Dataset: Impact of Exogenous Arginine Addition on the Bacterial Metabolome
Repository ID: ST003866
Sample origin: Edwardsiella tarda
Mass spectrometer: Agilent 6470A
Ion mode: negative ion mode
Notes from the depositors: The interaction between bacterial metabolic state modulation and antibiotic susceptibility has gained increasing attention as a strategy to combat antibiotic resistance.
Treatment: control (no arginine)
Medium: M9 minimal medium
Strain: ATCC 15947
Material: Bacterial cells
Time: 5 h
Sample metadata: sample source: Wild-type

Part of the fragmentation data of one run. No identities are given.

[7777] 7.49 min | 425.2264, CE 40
285.2537:100 220.8146:92 198.1855:80 357.2402:76 228.2039:44 384.9897:41 313.2491:31 364.9877:29 404.9900:27 317.8325:26 267.2431:22

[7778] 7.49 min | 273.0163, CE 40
252.9878:100 232.9838:58 166.9918:24 212.9966:22 229.1593:20 218.0130:19 169.0072:17 269.7696:17 122.1602:15

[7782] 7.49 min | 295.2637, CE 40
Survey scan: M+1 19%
295.2637:100 158.9775:17 130.9824:9 114.9874:2 254.9863:2 102.9871:2 159.9788:2 226.9675:1 226.9917:1 266.9861:1 119.0486:1 206.9863:1 214.9917:1 235.0000:1 140.9940:1 274.9932:1 86.9923:1 228.9884:1 255.0110:1 230.9861:1 131.9834:1

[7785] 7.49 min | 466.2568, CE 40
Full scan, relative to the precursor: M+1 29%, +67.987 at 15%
269.2122:100 78.9578:36 296.2662:34 298.2726:22 251.2016:19 196.0370:13 446.9935:11 79.8801:9

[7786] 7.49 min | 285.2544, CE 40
78.9578:100 285.2548:46 198.1855:24 148.9571:12 264.9870:10 216.9883:9 244.9842:8 115.9194:8 178.9918:6 255.2444:5 267.2446:5 222.8414:4 130.9428:4 216.9448:3 283.2389:3 224.2024:3 268.9427:3 120.9614:3 100.9325:2 199.1706:2 180.9906:2 154.9906:2

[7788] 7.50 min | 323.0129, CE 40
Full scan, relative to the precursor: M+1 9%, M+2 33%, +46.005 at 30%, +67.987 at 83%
218.8168:100 302.9877:39 216.9894:24 178.9919:19 198.9995:18 255.1971:18 283.0037:16 282.9779:15 174.9553:15 226.9894:15 234.9985:14 239.0125:13 96.9587:13 262.9935:12 160.1808:11

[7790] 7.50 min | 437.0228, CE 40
269.2122:100 251.2014:12 167.0105:11 78.9578:10 110.9840:7 171.1018:5 268.2363:4 185.0214:4 155.1067:4

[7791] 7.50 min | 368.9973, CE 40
300.2539:100 164.9268:59 328.9842:33 232.9146:27 348.9885:26 174.9550:24 136.9313:21 264.9899:19 224.8673:19 301.2594:19 146.9599:14 178.9913:12 216.9886:11 340.9852:10 78.9570:9 51.9802:8

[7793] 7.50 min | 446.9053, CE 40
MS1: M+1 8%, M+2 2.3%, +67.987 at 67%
174.9552:100 242.9429:39 146.9600:39 310.9295:7 118.9652:4 112.9845:3 160.9766:3 78.9579:3 298.9915:3 406.9875:3 92.0367:2

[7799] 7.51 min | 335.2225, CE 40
335.2227:100 130.9428:47 115.9194:42 267.1956:22 100.9326:16 314.9898:14 266.9862:11 228.9892:8 294.9798:8 289.1796:7 198.9299:4 118.0672:4 223.7556:4 85.0327:3

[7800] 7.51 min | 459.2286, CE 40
438.9956:100 338.9829:80 459.2277:79 78.9579:64 264.8078:56

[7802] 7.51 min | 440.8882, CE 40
174.9543:100 304.9136:80 146.9597:67 272.2304:37 400.9909:29 316.9815:28 78.9573:22 420.9952:22 271.2255:22 314.9899:22 117.0359:18 235.1456:18

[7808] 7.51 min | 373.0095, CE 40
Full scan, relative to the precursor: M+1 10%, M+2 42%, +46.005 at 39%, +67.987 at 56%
174.9553:100 304.9143:90 146.9604:76 352.9882:75 312.9907:50 228.9889:44 248.9959:41 264.9904:35 96.9592:26 332.9880:25

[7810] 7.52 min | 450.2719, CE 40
253.2173:100 284.2227:84 100.0392:70 282.2156:48 78.9581:32 283.2650:27 283.2296:25 183.1747:19 152.9960:14 281.2129:14 110.9752:12

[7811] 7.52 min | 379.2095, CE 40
174.9551:100 146.9600:48 242.9432:22 75.0074:5 118.9648:5 197.1177:4 220.1506:4 318.9809:3 72.9921:3 338.9835:3 290.9847:2 379.2108:2 220.1237:2 358.9958:2

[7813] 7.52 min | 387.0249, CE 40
112.9845:100 366.9792:71 326.9871:69 114.9887:59 219.2008:59 224.8805:52 346.9947:52 224.8590:52 222.9976:46 216.9899:42 315.3304:38 219.1628:34 95.1211:33 267.2000:32

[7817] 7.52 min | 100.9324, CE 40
100.9322:100 85.9995:4 57.0331:1 89.0772:1

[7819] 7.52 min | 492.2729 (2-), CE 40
492.2718:100 227.2010:80 267.2326:74 295.2287:64 152.9945:53 78.9578:28 220.9239:20 424.2475:15 220.9497:14 196.0368:13 295.2629:10 140.0103:7 451.2856:7 344.9388:7 79.1235:6 199.1691:6 81.6805:6 271.0784:6 91.9843:6 112.1082:5 69.5486:5 78.1134:5

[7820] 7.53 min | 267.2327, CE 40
267.2339:100 115.9194:44 130.9429:33 100.9323:12 247.0000:9 178.9925:8 216.9892:7 226.9926:6 198.1861:6 93.0336:6 206.9867:4 131.9436:4 173.0597:4 246.2781:3 223.2054:3 128.9926:3 198.9305:3 190.9917:3 223.0013:2 241.7374:2 52.0213:2 225.9662:2

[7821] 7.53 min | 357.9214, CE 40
285.2544:100 198.1855:67 313.2494:36 267.2446:19 286.2575:16 255.2443:14 283.2386:7 314.2541:6 103.9191:5 212.2016:5 221.9448:5 199.1895:4 222.0472:4 69.9357:4 128.1506:3

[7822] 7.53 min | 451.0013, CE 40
283.2638:100 100.0391:91 284.2230:79 253.2163:57 283.2269:54 78.9578:35 282.2150:31 152.9946:23 110.9742:22 167.0101:21 183.1743:15 285.2271:13 283.1951:13 246.9980:13 254.2181:11 281.2120:10 350.9897:9 110.9836:9

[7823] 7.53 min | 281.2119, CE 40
281.2116:100 240.9882:52 96.9587:28 260.9961:25 116.9944:12 232.9834:10 204.9895:10 166.9915:9 237.0927:8 182.9374:7

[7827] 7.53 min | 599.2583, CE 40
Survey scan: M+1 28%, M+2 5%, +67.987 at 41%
295.2632:100 463.2838:60 531.2674:25 78.9579:13 167.0106:12 112.9845:10 295.2260:9 110.9838:8 146.9376:5 113.0042:4 50.0475:4 227.1997:4

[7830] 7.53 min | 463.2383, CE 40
296.2671:100 295.2637:24 78.9578:15 267.2324:14 110.9841:10 167.0105:10 267.1961:9 296.2330:5 219.0557:4 199.1693:3 185.0206:3 168.0127:2 295.2289:2

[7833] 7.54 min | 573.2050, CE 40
269.2111:100 437.2321:91 78.9578:80 221.2270:68 164.9265:60 221.2532:45 505.2157:39 146.9599:32 174.9549:31 186.9375:30 551.3239:26 259.9259:22

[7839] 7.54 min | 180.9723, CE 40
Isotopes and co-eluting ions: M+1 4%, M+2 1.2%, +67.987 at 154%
112.9844:100 68.9945:3

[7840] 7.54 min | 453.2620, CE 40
112.9843:100 285.2432:72 248.9602:32 453.2624:21 180.9722:17 219.2335:9 316.9475:4 78.9577:4 286.2468:3 185.0208:2

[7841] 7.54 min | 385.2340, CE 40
112.9844:100 180.9721:13 248.9603:12

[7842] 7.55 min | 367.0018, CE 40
326.9886:100 96.9591:83 346.9908:79 178.9924:71 78.9578:48 298.9905:39 198.9989:36 79.9560:36

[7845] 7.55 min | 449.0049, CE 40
281.2125:100 281.2487:34 78.9577:15 284.2238:15 152.9950:13 110.9840:9 100.0391:7 428.9857:6 237.2207:6 174.9548:6

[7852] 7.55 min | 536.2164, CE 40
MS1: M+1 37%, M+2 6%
115.9194:100 130.9431:55 219.0283:32 152.9947:31 226.1879:27 100.9323:22 225.1850:20 78.9577:16 196.1124:4 271.0587:4 101.9869:3 59.0004:3

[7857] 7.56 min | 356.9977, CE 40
285.2548:100 198.1851:59 313.2482:40 267.2457:24 316.9853:21 255.2437:16 266.9870:15 240.9899:13 92.9948:12 336.9932:12 288.9908:11 222.9391:10 290.9846:8

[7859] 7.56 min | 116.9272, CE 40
116.9277:100 99.9246:18 100.9247:3

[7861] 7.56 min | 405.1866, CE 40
269.2122:100 112.9843:83 337.2000:82 200.8800:40 100.0392:38 268.8688:25 384.9906:23 240.9889:22 285.2277:16 364.9871:13 281.0031:12 172.8839:10

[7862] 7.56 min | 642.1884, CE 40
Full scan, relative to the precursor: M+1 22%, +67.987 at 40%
186.9384:100 254.9265:95 78.9578:70 296.9362:14 254.8976:10 538.0746:6 154.9955:6 228.9484:6 99.9803:5

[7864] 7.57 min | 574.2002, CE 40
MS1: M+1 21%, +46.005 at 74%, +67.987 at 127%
186.9380:100 78.9578:53 96.9686:11 221.8556:9 228.9494:9 258.9600:7 58.0287:5 160.9610:4 152.9939:4 221.8781:4 242.2116:4 291.2331:3 118.9504:3 492.0386:3 514.5900:3 281.3457:3

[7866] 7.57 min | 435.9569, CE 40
267.2324:100 268.2360:16 267.1976:12 78.9578:9 167.0102:6 110.9841:5 269.2119:4 185.0213:4 311.9746:4 268.2012:2

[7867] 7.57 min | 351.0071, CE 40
290.9853:100 310.9949:72 164.0835:67 206.9873:55 330.9825:48 247.0002:46 96.9587:41 239.0256:39 77.9748:37 142.8795:35

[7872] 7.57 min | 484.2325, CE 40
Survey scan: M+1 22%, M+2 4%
78.9580:100 484.2313:47 96.9683:7

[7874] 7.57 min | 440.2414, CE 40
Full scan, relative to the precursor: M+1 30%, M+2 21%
243.1961:100 59.0126:79 284.2227:76 218.0750:60 100.0389:51 440.2453:48 235.9251:15 218.1006:14 174.9556:13 78.9579:11 214.0469:11 304.9129:9 414.4697:8 272.2299:7 409.2031:6 131.9880:6 162.1618:6 166.2113:6

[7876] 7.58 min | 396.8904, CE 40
199.1697:100 78.9578:13 200.1730:12 196.0372:8 140.0105:4 228.2048:3 90.9323:2 192.9280:2

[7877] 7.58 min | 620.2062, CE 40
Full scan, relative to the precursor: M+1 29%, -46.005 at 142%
217.8589:100 78.9577:79 186.9383:64 152.9948:14 258.9601:13 484.2377:11 273.0372:10 116.9266:9 588.9794:9 82.9352:8 96.9688:8 53.0394:8

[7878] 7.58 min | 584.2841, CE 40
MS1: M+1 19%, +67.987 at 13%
225.1854:100 218.1772:56 584.2843:44 422.2307:36 78.9577:27 152.9941:26 174.9552:11 196.8944:8 121.9997:7 226.1877:5 563.3580:5 196.0372:5 313.3898:5 225.1602:5 101.0797:4

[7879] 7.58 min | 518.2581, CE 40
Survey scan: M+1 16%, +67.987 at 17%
112.9842:100 218.1527:54 134.0464:40 224.8664:37 78.9580:36 218.1935:30 152.9946:26 224.8886:25 139.0454:19 352.2092:18 228.8386:18 155.9668:17 480.4258:17 68.9947:17 74.0412:17 77.9121:17

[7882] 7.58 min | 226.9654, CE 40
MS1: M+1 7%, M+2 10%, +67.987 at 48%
158.9776:100 130.9825:79 114.9875:16 142.9919:13 162.9978:12 102.9876:12 178.9919:11 92.9944:9 86.9925:8 70.9976:6 198.9980:6 206.9864:5 159.0082:5 62.9876:4 207.0061:4

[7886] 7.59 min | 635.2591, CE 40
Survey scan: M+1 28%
78.9578:100 152.9947:85 218.2416:47 171.0054:38 218.2689:32 635.2672:23 407.2215:20 158.9772:12 222.9920:8 251.8401:8 181.0732:7

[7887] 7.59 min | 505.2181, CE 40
218.8870:100 269.2120:100 437.2307:89 267.2327:70 253.2173:57 78.9579:55 152.9952:52 164.9265:30 251.2024:18 404.9765:17 174.9550:15 478.7665:11 439.9055:11 136.9319:10

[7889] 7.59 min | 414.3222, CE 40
219.0289:100 290.1837:14 302.3207:13 348.7463:12

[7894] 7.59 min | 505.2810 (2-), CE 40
269.2117:100 267.2332:86 437.2283:84 253.2169:82 220.2046:49 152.9947:49 505.2832:44 164.9260:35 78.9578:30 174.9551:26 464.9905:16 484.9949:15 340.9823:14 757.3578:14 360.9880:14 269.2411:13 376.9861:13 167.0116:12 251.2014:11 444.9855:11 424.9843:9 196.0370:9

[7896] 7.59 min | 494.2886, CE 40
297.2433:100 494.2959:74 218.7850:63 78.9578:56 214.0486:53 297.2069:47 218.7576:35 140.0103:34 112.9842:32 152.9943:29 196.0369:25 59.0126:19 290.9483:17 279.2312:16 484.1974:13 454.9850:11 198.1146:11 463.3924:11 277.3413:11 208.9309:10 52.9107:10

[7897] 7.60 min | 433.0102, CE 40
392.9873:100 284.9734:92 78.9581:86 412.9852:86 274.2662:80 84.9146:74 375.3094:71 238.1619:67 198.7682:59 150.9119:57 134.0754:56

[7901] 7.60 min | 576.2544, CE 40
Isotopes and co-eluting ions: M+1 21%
78.9578:100 508.2714:84 217.8778:81 59.0127:68 152.9950:60 224.8683:48 186.9376:48 174.9551:47 267.2322:43 251.1997:43 217.9145:36 304.9127:31 146.9609:27 505.9404:26 318.7456:24 208.8193:23

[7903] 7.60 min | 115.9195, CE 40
115.9197:100 99.9246:36 100.9248:2

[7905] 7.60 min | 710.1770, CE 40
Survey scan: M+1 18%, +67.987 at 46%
217.9836:100 186.9384:72 78.9578:48 254.9258:48 226.9306:16 642.1861:14 320.0005:9 128.9831:9 322.9155:9 111.9875:8 199.9125:8 143.1059:7

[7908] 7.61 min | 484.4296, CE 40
78.9581:100 96.9683:7

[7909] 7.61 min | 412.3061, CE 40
378.8386:100 207.8976:95 108.8570:91 78.9575:85

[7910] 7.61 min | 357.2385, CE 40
218.7894:100 285.2537:50 198.1861:40 316.9862:33 336.9907:24 267.2451:23 268.9838:23 266.9867:21 313.2500:20 78.9579:15 243.1964:14 290.9872:14 69.0336:13 296.9957:12 240.9886:11 202.9928:11 237.7324:10 270.0320:10 300.1768:9 269.9604:9

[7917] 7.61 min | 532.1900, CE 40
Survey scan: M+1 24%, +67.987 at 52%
199.1696:100 396.2145:58 296.2673:25 464.2852:24 464.2037:20 78.9579:18 218.7453:14 267.2332:12 196.0370:10 295.2633:7 218.7716:5 152.9947:4 112.9844:3 140.0107:3 214.0491:2 322.3557:2 187.0280:2 163.1688:2

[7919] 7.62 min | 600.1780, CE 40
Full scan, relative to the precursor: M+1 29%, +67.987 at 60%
199.1696:100 396.2154:49 219.7505:25 464.2048:22 78.9579:16 112.9845:16 196.0373:12 464.2776:6 296.2694:6 253.2171:5 264.0233:4 77.8984:4 152.9953:3 152.1008:3 52.0801:3

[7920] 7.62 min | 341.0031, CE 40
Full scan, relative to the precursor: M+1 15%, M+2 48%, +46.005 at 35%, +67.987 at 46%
218.1881:100 218.1615:62 199.0062:39 216.9890:34 236.9955:32 300.9904:30 98.9551:28 254.9858:26 252.9889:24 320.9958:23 96.9593:23 244.7522:14 76.0964:13 122.8790:12 58.9813:11

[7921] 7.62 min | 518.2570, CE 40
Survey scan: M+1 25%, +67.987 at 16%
112.9845:100 134.0461:65 78.9579:47 253.2167:29 281.0732:26 505.2322:25 89.0736:23

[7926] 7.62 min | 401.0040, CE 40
112.9841:100 360.9890:65 340.9795:58 320.9942:38 147.8287:37 380.9866:37 227.1807:34 78.9576:29

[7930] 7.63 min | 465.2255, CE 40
297.2419:100 397.2189:34 200.1727:30 199.1698:18 78.9579:15 279.2326:12 268.2358:9 295.2652:7 296.2657:6 185.0217:5 110.9841:5 196.0375:4 297.2089:4 167.0106:4 199.1337:4 269.2136:4 298.2475:4 267.2337:3 183.1391:3 396.2167:2 192.9286:2 90.9322:2
